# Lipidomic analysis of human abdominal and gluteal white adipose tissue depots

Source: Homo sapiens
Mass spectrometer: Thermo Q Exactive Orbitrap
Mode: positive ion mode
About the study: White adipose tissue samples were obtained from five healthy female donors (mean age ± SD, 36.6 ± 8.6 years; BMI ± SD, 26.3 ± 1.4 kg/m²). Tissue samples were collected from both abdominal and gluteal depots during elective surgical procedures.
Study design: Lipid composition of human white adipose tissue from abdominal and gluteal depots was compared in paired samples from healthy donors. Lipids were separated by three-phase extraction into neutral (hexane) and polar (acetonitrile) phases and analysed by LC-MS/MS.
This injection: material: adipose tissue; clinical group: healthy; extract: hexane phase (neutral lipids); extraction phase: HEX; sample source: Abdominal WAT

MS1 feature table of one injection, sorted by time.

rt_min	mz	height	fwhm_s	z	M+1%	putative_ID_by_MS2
0.76	432.281	2.4e6	8	-	-
0.81	283.176	9.6e6	11	-	-
0.81	300.202	9.6e6	11	-	-	C12H26O7 [M+NH4]+
0.81	257.163	7.9e6	8	-	-
0.81	344.228	7.2e6	11	-	-	C14H30O8 [M+NH4]+
0.81	388.255	3.8e6	11	-	-
0.85	318.153	1.3e7	10	-	-
0.85	267.144	4.6e6	10	-	-	C11H23O7+
0.85	328.197	3.4e6	8	-	-	C13H30NO8+
0.85	314.218	3.4e6	10	-	-
0.85	358.244	2.5e6	8	-	-
0.85	284.171	2.1e6	10	-	-
0.90	251.186	4.3e6	11	1	14
1.03	274.274	1.5e7	11	-	-
1.03	552.412	4.3e6	11	1	32
1.03	508.386	4.2e6	11	1	29	C26H54NO8+
1.03	596.438	4.0e6	11	1	32
1.03	464.359	3.3e6	11	1	26
1.03	272.259	2.7e6	11	1	16
1.03	420.333	1.9e6	11	1	26
1.07	406.281	2.9e6	14	1	23
1.39	320.207	5.0e6	8	-	-	C15H30NO6+
1.48	294.207	7.0e7	11	1	19	C17H28NO3+
1.48	322.238	3.5e7	11	1	21
1.48	277.180	8.5e6	11	1	18	C17H25O3+
1.48	315.136	2.9e6	11	1	18
1.48	308.223	2.5e6	11	1	20
1.48	299.162	2.3e6	11	-	-
1.56	267.196	3.0e6	11	1	17	C16H27O3+
1.61	313.144	1.8e6	11	1	21	C19H20O4 [M+H]+
1.61	358.202	1.8e6	8	1	24
1.83	301.142	6.2e6	11	1	17
1.83	279.160	3.4e6	11	1	19	C16H23O4+
1.88	399.251	5.5e6	11	1	20
2.37	502.375	3.9e6	16	1	30
2.41	458.349	4.4e6	16	1	27
2.50	414.322	3.7e6	16	1	27
2.54	370.296	2.3e6	16	1	23	C21H40NO4+
2.59	343.204	4.9e6	11	1	20	C18H32O4P+
3.34	714.470	6.6e6	11	1	44
3.34	719.425	2.7e6	11	1	48
3.34	735.399	2.2e6	11	1	44
3.39	674.464	7.6e6	13	1	43
3.43	679.419	2.4e6	13	1	42
3.52	315.253	2.7e6	11	1	20	Dibutyl sebacate, C18H34O4 [M+H]+
3.74	440.411	1.9e6	19	1	29	C27H54NO3+
3.87	404.302	6.9e6	11	1	22	C21H42NO6+
3.87	409.257	3.3e6	11	1	23
3.87	432.333	3.1e6	11	1	24
4.36	383.205	4.3e6	514	-	-
4.36	406.281	2.0e6	349	-	-	C20H40NO7+
5.16	468.442	2.4e6	13	1	34
5.16	615.456	2.2e6	72	2	64
5.20	448.322	2.5e6	11	1	34
5.29	571.430	2.3e6	67	2	64
5.34	284.295	2.8e6	11	1	21
5.34	549.417	2.1e6	70	1	24
5.38	637.470	1.9e6	75	2	77
5.47	950.637	3.5e6	11	1	58
5.47	593.443	2.2e6	72	-	-
5.52	391.285	3.5e7	24	1	27
5.52	413.267	2.3e7	43	1	26
5.52	436.343	1.5e7	43	1	29	C26H46NO4+
5.52	429.241	4.4e6	48	1	27
5.70	371.316	5.3e7	11	1	23	Di(2-ethylhexyl) adipate, C22H42O4 [M+H]+
5.70	393.298	3.9e7	11	1	22
5.70	416.374	1.9e7	11	1	26
5.70	388.343	8.5e6	11	1	24	C22H42O4 [M+NH4]+
5.70	409.272	4.2e6	11	1	24
5.70	259.191	1.8e6	11	-	-
5.92	368.426	4.7e6	64	1	28
6.01	934.642	2.0e7	11	1	64
6.01	955.571	7.0e6	11	1	61
6.01	939.597	6.6e6	11	1	61
6.01	962.673	3.5e6	11	1	67
6.28	419.317	3.0e6	50	-	-	C26H43O4+
6.28	441.299	2.6e6	53	1	29
6.45	503.330	1.2e7	10	1	33
6.45	548.388	4.5e6	8	1	37
6.45	520.356	3.6e6	8	1	32
6.67	312.327	1.8e6	16	1	19
6.81	433.332	2.8e6	29	1	31
6.81	455.314	2.1e6	32	1	27
6.85	488.396	7.1e6	37	1	31
6.85	516.427	2.9e6	40	1	34	C29H54O6 [M+NH4]+
6.90	493.351	4.2e6	37	1	29
7.07	647.424	1.9e6	11	1	47
7.25	447.348	2.4e7	40	1	31
7.25	492.406	1.0e7	40	1	33	C30H54NO4+
7.29	469.330	2.3e7	40	1	31
7.34	485.304	5.1e6	24	1	31
7.52	469.365	3.5e6	11	1	36
7.52	429.374	3.3e6	11	1	36	C29H49O2+
7.65	461.364	2.7e6	35	1	32
7.78	483.346	3.1e6	32	1	32
8.05	516.427	1.0e7	24	1	32	C29H54O6 [M+NH4]+
8.05	521.383	6.3e6	24	1	31	C29H54O6 [M+Na]+
8.05	544.459	3.1e6	24	1	34	C31H58O6 [M+NH4]+
8.05	537.357	2.0e6	24	1	30
8.13	429.374	3.3e6	19	1	32	C29H49O2+
8.36	531.409	1.8e6	21	1	34
8.44	950.804	2.3e6	11	1	60
8.62	1194.822	5.1e6	11	1	78
9.29	544.459	9.1e6	19	1	33	C31H58O6 [M+NH4]+
9.29	549.414	5.8e6	19	1	34	C31H58O6 [M+Na]+
9.29	572.490	2.1e6	24	1	39	TG 30:0, C33H62O6 [M+NH4]+
9.51	430.381	9.4e6	11	1	31
9.51	452.363	4.9e6	13	1	30
9.51	429.374	3.7e6	16	-	-
9.78	385.347	2.4e6	11	1	30
10.40	490.427	3.5e6	16	1	35	alpha-TOCHOPHERYL ACETATE, C31H52O3 [M+NH4]+
10.58	685.436	7.0e7	19	1	48
10.58	701.410	1.0e7	22	1	53
10.58	694.496	6.4e6	22	1	44
10.58	726.462	5.6e6	19	1	43
10.62	663.455	4.5e8	13	1	45	Tris(2,4-di-tert-butylphenyl)phosphate, C42H63O4P [M+H]+
10.62	680.481	3.3e8	13	1	48
10.62	708.512	5.4e7	22	1	49
10.62	723.511	1.9e7	13	1	44
10.62	764.574	3.7e6	13	1	54
10.62	572.489	2.3e6	16	1	34	TG 30:0, C33H62O6 [M+NH4]+
10.62	607.390	2.1e6	11	1	49
10.67	610.185	6.0e6	13	1	51
11.03	634.542	2.0e6	21	1	47
11.12	537.396	1.8e7	16	1	34
11.12	532.441	9.0e6	16	1	34
11.12	560.472	3.4e6	13	1	34
11.12	515.414	3.0e6	16	-	-
11.12	553.370	2.6e6	13	1	33
11.78	684.204	9.0e6	13	1	67
11.78	537.537	8.3e6	16	1	37
11.78	559.519	5.3e6	16	1	39
12.00	679.432	1.2e7	13	1	47
12.00	724.490	5.4e6	13	1	51
12.00	717.388	2.8e6	13	1	49
12.05	589.482	4.7e6	16	1	39	C35H66O5 [M+Na]+
12.05	584.526	3.6e6	16	1	39	DG 32:1, C35H66O5 [M+NH4]+
12.09	563.466	2.3e6	13	1	38
12.23	636.557	1.3e7	13	1	43	DG 36:3, C39H70O5 [M+NH4]+
12.23	641.513	8.5e6	13	1	43
12.27	383.205	3.6e6	185	-	-
12.31	610.542	1.7e7	11	1	41
12.31	615.497	1.4e7	11	1	41
12.31	624.237	8.2e6	13	1	60
12.31	631.470	2.5e6	11	1	41
12.94	569.434	1.2e7	16	1	39
12.94	576.536	3.4e6	16	1	40
12.99	548.505	3.5e7	13	1	39
12.99	758.223	7.2e6	13	1	70
12.99	553.460	3.2e6	16	1	40
12.99	475.416	2.6e6	13	1	34
13.38	638.573	1.8e7	13	1	43	DG 36:2, C39H72O5 [M+NH4]+
13.38	565.568	1.5e7	13	1	39
13.38	643.528	1.4e7	13	1	43	C39H72O5 [M+Na]+
13.38	587.550	5.9e6	13	1	40
13.38	659.502	2.2e6	13	1	43	C39H72KO5+
13.47	662.572	2.6e6	11	1	45	C41H76NO5+
13.47	339.290	1.9e6	19	1	25	C21H39O3+
13.52	617.513	2.9e7	13	1	42	C37H70NaO5+
13.52	612.557	2.4e7	13	1	41	DG 34:1, C37H70O5 [M+NH4]+
13.52	633.486	4.4e6	13	1	40	C37H70KO5+
13.52	577.519	1.9e6	13	1	41	C37H69O4+
13.52	661.520	1.8e6	11	1	41
13.61	698.256	1.5e7	11	1	66
13.65	591.497	3.3e6	14	1	38
13.79	391.285	6.2e6	285	1	27
13.79	654.568	4.2e6	30	1	44	TG 36:1, C39H72O6 [M+NH4]+
13.79	628.553	3.0e6	16	-	-	TG 34:0, C37H70O6 [M+NH4]+
13.83	680.584	4.9e6	16	1	45	TG 38:2, C41H74O6 [M+NH4]+
13.97	659.524	2.1e6	19	1	44
14.10	706.599	3.3e6	24	1	46	TG 40:3, C43H76O6 [M+NH4]+
14.15	832.242	3.7e6	13	1	79
14.23	647.460	1.5e8	13	1	46
14.23	680.583	6.8e6	13	1	44	TG 38:2, C41H74O6 [M+NH4]+
14.23	685.539	2.8e6	13	1	45
14.55	413.267	4.0e6	139	1	26
14.77	772.275	1.1e7	11	1	74
14.82	656.583	6.8e6	16	1	43	TG 36:0, C39H74O6 [M+NH4]+
14.82	661.539	4.6e6	16	1	42	C39H74NaO6+
14.95	593.599	4.8e6	16	1	41
14.95	645.544	3.2e6	11	1	41
14.95	640.589	2.9e6	11	1	47	DG 36:1, C39H74O5 [M+NH4]+
14.95	632.635	2.7e6	13	1	46	C42H82NO2+
14.95	615.581	2.4e6	16	1	43
15.13	906.261	1.8e6	14	1	83
15.22	734.630	9.4e6	19	1	50	TG 42:3, C45H80O6 [M+NH4]+
15.22	739.586	5.5e6	19	1	49
15.26	760.646	2.8e6	27	1	54	TG 44:4, C47H82O6 [M+NH4]+
15.31	708.615	1.6e7	30	1	48	TG 40:2, C43H78O6 [M+NH4]+
15.31	713.570	9.0e6	32	1	46	C43H78O6 [M+Na]+
15.31	729.545	1.9e6	32	1	46
15.35	682.599	1.5e7	13	1	47	TG 38:1, C41H76O6 [M+NH4]+
15.35	687.554	8.6e6	13	1	44	C41H76O6 [M+Na]+
15.35	606.619	3.7e6	11	1	48	C40H80NO2+
15.44	786.662	2.9e6	21	1	53	TG 46:5, C49H84O6 [M+NH4]+
15.44	791.617	1.8e6	21	1	52
15.80	846.294	7.0e6	13	1	80
16.07	715.585	1.9e7	19	1	48	C43H80O6 [M+Na]+
16.07	731.559	3.6e6	19	1	51
16.07	980.279	1.8e6	13	1	92
16.11	712.638	5.6e6	35	1	28
16.16	684.615	3.2e7	16	1	45	TG 38:0, C41H78O6 [M+NH4]+
16.16	689.570	1.2e7	19	1	44	C41H78NaO6+
16.16	705.544	2.2e6	19	1	43
16.20	862.750	6.2e6	35	1	55
16.20	867.705	4.4e6	24	1	58
16.20	812.678	2.0e6	48	1	50	TG 48:6, C51H86O6 [M+NH4]+
16.25	736.646	7.6e7	22	1	52
16.25	741.601	2.8e7	22	1	49
16.25	764.671	7.9e6	35	1	39
16.25	914.781	6.6e6	16	1	62
16.25	757.575	5.5e6	22	1	54
16.25	919.736	4.7e6	19	1	64
16.29	836.734	3.8e6	16	1	57
16.29	838.692	3.3e6	16	-	-
16.29	841.689	2.9e6	16	1	55
16.38	888.766	1.3e7	30	1	59	C55H102NO7+
16.38	893.721	8.7e6	27	1	62	C55H98NaO7+
16.43	710.630	4.3e7	35	1	47	TG 40:1, C43H80O6 [M+NH4]+
16.47	788.677	3.6e7	22	1	56	TG 46:4, C49H86O6 [M+NH4]+
16.47	793.632	1.4e7	22	1	53	C49H86NaO6+
16.47	809.607	3.1e6	22	1	51
16.56	839.695	1.8e6	35	-	-
16.61	762.661	4.8e7	19	1	53	TG 44:3, C47H84O6 [M+NH4]+
16.61	814.693	4.6e7	16	1	55	TG 48:5, C51H88O6 [M+NH4]+
16.61	767.617	1.8e7	19	1	53	C47H84NaO6+
16.61	819.648	1.6e7	16	1	56	C51H88NaO6+
16.61	783.591	3.8e6	19	1	48
16.61	835.622	3.8e6	16	1	62
16.61	634.650	3.3e6	14	1	42	C42H84NO2+
16.70	812.677	6.6e6	16	1	53	TG 48:6, C51H86O6 [M+NH4]+
16.70	864.708	5.0e6	16	1	54	TG 52:8, C55H90O6 [M+NH4]+
16.70	817.633	3.0e6	14	1	56	C51H86O6 [M+Na]+
16.70	869.664	2.0e6	16	1	63
16.74	920.312	5.7e6	11	1	87
16.74	724.646	5.4e6	25	1	49	TG 41:1, C44H82O6 [M+NH4]+
16.79	729.601	2.6e6	22	1	49
16.83	698.630	3.3e6	19	1	50	C42H84NO6+
16.83	781.633	1.9e6	33	1	54
16.88	755.617	2.9e6	25	1	53	C46H84O6 [M+Na]+
16.92	750.662	5.9e6	35	1	52	TG 43:2, C46H84O6 [M+NH4]+
16.92	1054.298	2.1e6	14	1	104
17.06	897.694	5.3e6	19	1	63
17.06	699.596	4.4e6	16	1	46
17.06	869.721	3.9e6	37	1	61
17.06	871.734	2.4e6	22	1	44
17.06	721.578	2.3e6	14	1	48
17.06	898.753	2.2e6	35	-	-
17.11	840.708	2.4e7	35	1	58	TG 50:6, C53H90O6 [M+NH4]+
17.11	845.663	9.4e6	24	1	57
17.11	871.679	4.8e6	24	1	63
17.11	866.777	3.7e6	48	1	50
17.11	861.637	2.2e6	24	1	57
17.15	921.751	9.1e6	19	1	64
17.15	776.677	4.6e6	46	1	54	TG 45:3, C48H86O6 [M+NH4]+
17.15	942.754	2.6e6	29	1	65	C61H96O6 [M+NH4]+
17.19	916.796	1.7e7	34	1	66
17.19	802.692	3.4e6	38	1	53	TG 47:4, C50H88O6 [M+NH4]+
17.19	838.749	2.4e6	27	1	57
17.24	743.616	3.6e7	16	1	51
17.24	759.590	5.9e6	16	1	48
17.28	738.662	2.6e8	19	1	51
17.28	895.736	1.5e7	19	1	63
17.28	521.457	2.3e6	16	1	35
17.33	890.781	4.6e7	16	1	60	C55H104NO7+
17.33	795.647	3.4e7	16	1	55	C49H88NaO6+
17.33	811.623	6.8e6	16	1	56
17.33	911.710	1.8e6	16	1	67
17.33	738.593	1.8e6	16	-	-
17.37	790.692	3.2e8	18	1	55	TG 46:3, C49H88O6 [M+NH4]+
17.42	712.646	1.4e8	13	1	48	TG 40:0, C43H82O6 [M+NH4]+
17.42	717.601	1.1e7	18	1	55	C43H82O6 [M+Na]+
17.42	785.607	5.5e6	29	1	59
17.42	467.410	2.8e6	16	1	38	C29H55O4+
17.42	733.575	1.8e6	18	1	44
17.46	764.677	4.0e8	21	1	52
17.46	769.632	3.2e7	32	1	51
17.46	864.765	9.7e6	37	1	60	C53H98O7 [M+NH4]+
17.46	816.629	3.1e6	24	1	55
17.46	834.718	2.1e6	34	1	54
17.46	800.677	2.1e6	13	1	47	C50H90NO6+
17.46	816.644	2.1e6	24	1	51
17.46	519.442	1.9e6	18	1	42
17.50	816.708	4.2e8	24	1	58
17.50	821.663	3.4e7	24	1	59
17.50	837.639	6.9e6	24	1	60
17.50	916.741	2.5e6	13	1	63
17.55	994.330	3.3e6	13	1	95
17.63	880.716	1.9e7	13	1	64
17.63	828.707	2.6e6	48	-	-	TG 49:5, C52H90O6 [M+NH4]+
17.63	904.796	2.1e6	21	1	56
17.68	854.724	3.6e6	42	1	61	TG 51:6, C54H92O6 [M+NH4]+
17.72	866.724	2.8e7	34	1	63	TG 52:7, C55H92O6 [M+NH4]+
17.72	1128.316	2.3e6	11	1	108
17.77	842.724	2.5e8	24	1	58	TG 50:5, C53H92O6 [M+NH4]+
17.77	847.679	2.4e7	24	1	59	C53H92O6 [M+Na]+
17.77	863.654	5.0e6	42	1	60
17.77	860.734	2.3e6	24	1	51
17.77	878.779	1.8e6	37	1	51
17.81	840.709	4.0e7	13	1	62	TG 50:6, C53H90O6 [M+NH4]+
17.85	894.755	2.0e8	34	1	62
17.85	892.740	3.4e7	18	1	65	TG 54:8, C57H94O6 [M+NH4]+
17.85	845.665	4.5e6	13	1	56
17.85	897.694	3.4e6	18	-	-	C57H94NaO6+
17.85	942.755	2.3e6	13	1	56	C61H100NO6+
17.90	752.677	3.5e7	18	1	52	TG 43:1, C46H86O6 [M+NH4]+
17.90	944.771	2.4e7	21	1	66	TG 58:10, C61H98O6 [M+NH4]+
17.90	899.710	2.2e7	29	1	62
17.90	757.633	4.4e6	16	1	47	C46H86NaO6+
17.90	886.748	2.8e6	34	1	71
17.94	804.709	3.8e7	21	1	56	TG 47:3, C50H90O6 [M+NH4]+
17.94	915.684	4.9e6	29	1	63
17.94	949.726	2.7e6	21	1	70
17.98	918.812	1.4e7	42	1	63
17.98	809.664	5.1e6	21	1	53
18.03	778.693	4.5e7	29	1	56	TG 45:2, C48H88O6 [M+NH4]+
18.03	726.662	1.9e7	16	1	48	TG 41:0, C44H84O6 [M+NH4]+
18.03	783.648	6.4e6	19	1	50	C48H88O6 [M+Na]+
18.03	924.774	3.4e6	26	1	61
18.03	880.740	3.4e6	29	1	59
18.03	731.617	2.6e6	13	1	55
18.03	836.683	2.0e6	26	1	28
18.07	873.695	2.0e7	39	1	61	C55H94NaO6+
18.07	889.669	4.3e6	39	1	62
18.12	861.695	2.0e6	26	1	55
18.12	907.760	1.8e6	39	-	-
18.16	918.755	2.7e7	16	1	67	C59H100NO6+
18.16	892.797	1.9e7	24	1	60	C55H106NO7+
18.16	897.763	1.2e7	34	1	40
18.16	835.680	3.1e6	26	-	-	C52H92O6 [M+Na]+
18.16	923.710	3.0e6	11	1	69
18.21	868.739	1.8e8	45	1	62
18.21	830.724	2.6e7	32	1	58	TG 49:4, C52H92O6 [M+NH4]+
18.21	968.770	4.8e6	11	1	69	C63H102NO6+
18.25	882.754	1.4e7	18	1	60	TG 53:6, C56H96O6 [M+NH4]+
18.25	925.725	5.2e6	24	1	61
18.25	862.749	2.3e6	13	1	55
18.29	797.663	4.0e7	13	1	55
18.29	813.638	6.5e6	13	1	57
18.29	866.779	3.5e6	24	1	63
18.34	856.739	2.7e7	26	1	57	TG 51:5, C54H94O6 [M+NH4]+
18.38	906.756	3.6e6	34	-	-	TG 55:8, C58H96O6 [M+NH4]+
18.38	836.733	3.3e6	16	1	67
18.42	818.724	1.4e9	18	1	57
18.42	766.693	6.4e8	18	1	53	TG 44:1, C47H88O6 [M+NH4]+
18.42	823.679	4.6e7	21	1	53
18.42	771.648	2.1e7	18	1	54	C47H88O6 [M+Na]+
18.42	839.653	6.4e6	24	1	48
18.42	521.457	6.4e6	18	1	43	C33H62O5 [M+H-H2O]+
18.42	467.410	3.2e6	26	1	39
18.42	549.490	2.9e6	16	1	53	C35H66O5 [M+H-H2O]+
18.42	601.521	2.7e6	13	1	26	C39H69O4+
18.42	787.624	2.6e6	16	1	47
18.42	891.669	2.6e6	26	-	-
18.42	801.694	1.8e6	10	1	66
18.47	493.426	4.3e6	24	1	33	C31H57O4+
18.47	519.441	3.4e6	24	1	45	C33H59O4+
18.47	818.620	3.3e6	18	1	49
18.47	906.808	2.9e6	13	1	42
18.47	766.751	2.3e6	18	1	60
18.51	818.788	4.7e6	21	1	66
18.51	970.786	4.1e6	21	1	70	C63H104NO6+
18.51	573.488	2.1e6	16	1	23
18.55	792.709	8.8e8	29	1	54	TG 46:2, C49H90O6 [M+NH4]+
18.55	845.743	4.8e8	37	-	-	C52H97N2O6+
18.55	844.656	5.7e6	37	1	60
18.55	495.442	5.6e6	16	1	39
18.55	848.753	5.6e6	34	-	-
18.55	844.673	4.5e6	37	1	53
18.55	547.473	3.3e6	29	1	35	C35H63O4+
18.55	575.505	2.9e6	16	1	31	C37H67O4+
18.55	844.631	1.8e6	39	1	65
18.60	740.677	2.1e8	16	1	49
18.60	745.632	6.2e6	18	1	53
18.60	844.824	5.2e6	34	1	55
18.60	845.810	2.5e6	26	-	-
18.60	523.473	2.4e6	13	1	32
18.64	944.771	5.8e6	13	1	74	C61H102NO6+
18.68	914.782	2.2e6	18	1	76
18.73	827.710	2.0e6	21	-	-
18.73	844.848	1.9e6	31	-	-
18.77	896.771	1.1e9	18	1	62	TG 54:6, C57H98O6 [M+NH4]+
18.77	844.740	8.0e8	37	-	-	TG 50:4, C53H94O6 [M+NH4]+
18.77	846.746	1.5e8	37	-	-
18.77	901.725	3.4e7	16	1	65	C57H98O6 [M+Na]+
18.77	849.695	2.6e7	37	1	57	C53H94NaO6+
18.77	917.702	4.8e6	18	1	87
18.77	865.668	3.7e6	37	1	62
18.77	969.717	2.2e6	16	1	52
18.81	894.755	1.1e8	23	1	65	TG 54:7, C57H96O6 [M+NH4]+
18.81	946.786	9.4e7	13	1	65
18.81	899.712	3.9e6	21	-	-
18.81	951.739	3.1e6	13	1	76
18.86	888.767	6.0e6	18	1	61	C55H98O7 [M+NH4]+
18.86	870.826	3.3e6	34	-	-
18.90	870.756	1.0e9	21	1	61	TG 52:5, C55H96O6 [M+NH4]+
18.90	875.710	3.5e7	31	1	59	C55H96O6 [M+Na]+
18.90	908.771	8.2e6	47	-	-	TG 55:7, C58H98O6 [M+NH4]+
18.90	891.686	5.7e6	31	1	62
18.90	943.699	2.4e6	18	1	62
